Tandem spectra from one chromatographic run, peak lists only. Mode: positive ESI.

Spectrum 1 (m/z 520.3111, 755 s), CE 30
mz | RelativeIntensity
55.9473 | 3064
56.0403 | 3039
59.0602 | 5112
61.0611 | 3740
64.0944 | 4025
88.1120 | 9999
100.0150 | 3840

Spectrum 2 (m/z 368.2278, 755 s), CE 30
mz | RelativeIntensity
54.1343 | 6899
54.1555 | 8002
58.2189 | 6533
61.1503 | 7821
103.8023 | 9999
106.1984 | 7138
337.6316 | 8442

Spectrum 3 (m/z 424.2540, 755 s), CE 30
mz | RelativeIntensity
54.7799 | 8744
105.7674 | 6889
120.9747 | 7529
136.2627 | 7826
206.2238 | 8119
295.5142 | 9999

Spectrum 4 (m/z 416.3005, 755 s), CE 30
mz | RelativeIntensity
59.0604 | 6669
74.0965 | 5571
88.1120 | 9999
112.0403 | 4362
278.1272 | 4873

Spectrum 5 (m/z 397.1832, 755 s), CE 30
mz | RelativeIntensity
123.0420 | 8274
164.2023 | 8475
209.0783 | 9999

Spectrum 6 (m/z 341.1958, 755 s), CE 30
mz | RelativeIntensity
73.9813 | 7485
172.9715 | 8710
191.2397 | 9154
311.8093 | 9999

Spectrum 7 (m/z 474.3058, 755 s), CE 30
mz | RelativeIntensity
55.9056 | 3442
58.9359 | 3408
59.0605 | 5493
88.1120 | 9999
102.1273 | 3899
168.1647 | 3886
300.0567 | 3952

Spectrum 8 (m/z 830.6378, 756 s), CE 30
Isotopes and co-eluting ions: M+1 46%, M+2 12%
mz | RelativeIntensity
175.9541 | 500
180.0876 | 529
184.0730 | 9999
488.4809 | 619

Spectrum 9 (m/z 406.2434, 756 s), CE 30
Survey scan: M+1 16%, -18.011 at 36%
mz | RelativeIntensity
74.6580 | 9999
88.2164 | 9594
123.2787 | 9496
140.0886 | 9657

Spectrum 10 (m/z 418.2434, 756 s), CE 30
mz | RelativeIntensity
77.5371 | 2863
88.1117 | 9999
98.0128 | 2387
359.3635 | 3178

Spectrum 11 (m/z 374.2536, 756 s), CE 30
mz | RelativeIntensity
59.0602 | 3047
74.0961 | 3391
88.1121 | 9999
313.8149 | 2912
335.7335 | 2646

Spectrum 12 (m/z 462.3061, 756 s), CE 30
mz | RelativeIntensity
59.0604 | 5048
88.1118 | 9999
102.1279 | 5483
171.8091 | 3686

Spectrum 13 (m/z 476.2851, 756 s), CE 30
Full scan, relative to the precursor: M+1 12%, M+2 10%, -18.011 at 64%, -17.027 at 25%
mz | RelativeIntensity
59.0602 | 9696
88.1118 | 9999
102.1276 | 9062
169.0874 | 8461
218.0983 | 6782
343.2197 | 8202
423.3497 | 7011
423.4213 | 6557

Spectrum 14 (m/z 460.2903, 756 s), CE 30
mz | RelativeIntensity
88.1121 | 9999
119.0859 | 9076
159.0653 | 8998
230.1623 | 3632
298.0700 | 3713

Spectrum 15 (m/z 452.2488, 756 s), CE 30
mz | RelativeIntensity
69.0405 | 7236
75.9580 | 7446
89.0595 | 9999
97.0643 | 7797
133.0861 | 8422
248.0744 | 8212

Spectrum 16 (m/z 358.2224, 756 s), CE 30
mz | RelativeIntensity
54.9148 | 2900
88.1119 | 9999
139.0756 | 3215
249.7435 | 2954
271.0361 | 3486

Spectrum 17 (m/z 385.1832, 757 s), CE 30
mz | RelativeIntensity
97.0649 | 7587
109.0644 | 9999
254.2982 | 8533
295.2849 | 8533

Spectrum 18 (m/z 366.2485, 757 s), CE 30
mz | RelativeIntensity
82.2559 | 8167
88.1116 | 9999
119.3431 | 8238
189.3987 | 7856
203.7169 | 8191

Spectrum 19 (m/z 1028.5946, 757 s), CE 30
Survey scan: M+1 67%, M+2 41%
mz | RelativeIntensity
119.0853 | 9999
133.0647 | 952
135.0808 | 455
323.0637 | 450
337.0763 | 431
389.1467 | 385
405.1399 | 1268
407.1579 | 455
427.2497 | 1188
471.2234 | 704
487.2206 | 790
489.2338 | 598
569.3365 | 1010
571.3151 | 586

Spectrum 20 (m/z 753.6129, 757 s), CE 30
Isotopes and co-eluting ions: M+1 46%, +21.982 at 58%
mz | RelativeIntensity
86.0966 | 244
184.0731 | 9999
206.9937 | 218
336.4077 | 224
525.5081 | 211
613.5208 | 404
629.5571 | 221
639.4795 | 200

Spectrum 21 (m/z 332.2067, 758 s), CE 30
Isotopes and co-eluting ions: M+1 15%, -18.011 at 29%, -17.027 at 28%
mz | RelativeIntensity
64.9477 | 7060
88.1119 | 9999
160.8354 | 6176
318.7769 | 5869

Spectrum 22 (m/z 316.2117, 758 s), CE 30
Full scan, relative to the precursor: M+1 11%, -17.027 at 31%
mz | RelativeIntensity
59.9393 | 7133
105.6555 | 6537
111.0444 | 9232
217.3524 | 6762
316.2152 | 9999

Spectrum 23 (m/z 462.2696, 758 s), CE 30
mz | RelativeIntensity
57.0695 | 3708
71.0856 | 3315
83.0850 | 3159
88.1120 | 9999
99.0443 | 3010
102.1275 | 4907
144.9768 | 2939
219.1959 | 2610

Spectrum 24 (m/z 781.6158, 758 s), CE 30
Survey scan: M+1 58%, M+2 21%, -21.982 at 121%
mz | RelativeIntensity
184.0737 | 252
330.0465 | 171
599.5038 | 285
640.5437 | 322
642.2891 | 218
651.5508 | 241
703.1660 | 197
781.6154 | 9999

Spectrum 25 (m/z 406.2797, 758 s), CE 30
mz | RelativeIntensity
50.5003 | 3711
76.1362 | 3491
88.1119 | 9999
115.0751 | 4741
157.0865 | 4162
215.6739 | 3728
288.6245 | 4277

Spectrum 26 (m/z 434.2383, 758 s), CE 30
mz | RelativeIntensity
53.6349 | 2688
74.0963 | 3906
81.7742 | 2944
88.1121 | 9999
156.1827 | 3210

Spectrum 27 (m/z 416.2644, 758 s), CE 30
mz | RelativeIntensity
56.9080 | 4008
59.0605 | 3781
88.0232 | 3835
88.1119 | 9999
102.1279 | 5229
176.2094 | 3618

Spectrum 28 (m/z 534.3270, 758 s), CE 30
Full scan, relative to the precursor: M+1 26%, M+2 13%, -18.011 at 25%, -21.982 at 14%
mz | RelativeIntensity
59.0603 | 6049
68.9705 | 3750
88.1121 | 9999
130.8352 | 3767
531.8698 | 4199

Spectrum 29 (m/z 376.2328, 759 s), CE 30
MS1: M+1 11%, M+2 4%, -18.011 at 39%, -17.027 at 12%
mz | RelativeIntensity
55.9548 | 2849
59.9512 | 3086
88.1121 | 9999
99.0436 | 3759
251.2578 | 3322
267.2445 | 3420

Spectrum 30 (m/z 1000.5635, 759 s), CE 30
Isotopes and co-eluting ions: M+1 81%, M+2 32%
mz | RelativeIntensity
106.9669 | 1223
119.0853 | 9999
135.0812 | 1144
277.7758 | 925
277.9124 | 1150
405.1427 | 1013
427.2487 | 2324
447.1792 | 1306
487.2208 | 1296
569.3314 | 1438

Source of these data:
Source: Caenorhabditis elegans
Acquired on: Thermo Orbitrap ID-X Tribrid
This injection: genotype: osm-8(dr170) mutant; time: day 1 adult; medium: NGM plates with OP50, 51 mM NaCl; material: whole worms (day 1 adults); method: positive mode lipidomics, C18; chromatography: Reversed phase; Thermo Accucore Vanquish C18+ UHPLC (100 x 2.1mm, 1.5um)
Title: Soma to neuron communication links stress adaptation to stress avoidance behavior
